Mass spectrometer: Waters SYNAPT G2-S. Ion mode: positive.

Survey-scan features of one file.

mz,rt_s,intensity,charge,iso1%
250.178,372,4.7e3,-,-
125.987,373,3.2e4,-,-
316.930,382,7.6e3,-,-
240.233,385,7.3e3,-,-
200.238,387,4.9e3,-,-
214.253,390,1.1e4,-,-
230.248,393,8.5e4,-,-
97.992,405,4.8e3,-,-
623.077,410,1.7e4,1,25
343.003,410,1.3e4,1,13
303.064,410,8.8e3,-,-
397.199,410,6.2e3,-,-
441.225,411,8.6e3,1,26
436.270,411,3.5e3,-,-
485.251,412,1.7e4,1,27
337.235,412,6.3e3,1,21
480.296,412,5.8e3,-,-
617.330,413,3.7e4,1,30
612.375,413,3.3e4,1,34
573.304,413,2.5e4,1,32
568.349,413,2.4e4,1,29
529.278,413,1.5e4,1,36
524.322,413,9.6e3,1,31
633.305,413,3.4e3,-,-
551.316,413,3.4e3,2,34
749.408,414,5.2e4,1,40
705.382,414,4.7e4,1,36
793.435,414,4.6e4,1,40
744.453,414,4.1e4,1,45
700.427,414,3.9e4,1,42
788.479,414,3.8e4,1,47
661.356,414,3.4e4,1,38
656.401,414,3.0e4,1,40
832.506,414,2.9e4,1,49
837.461,414,2.6e4,1,47
430.225,414,1.4e4,2,52
427.748,414,9.0e3,2,54
721.356,414,5.3e3,1,24
371.327,414,5.3e3,-,-
765.382,414,4.7e3,1,41
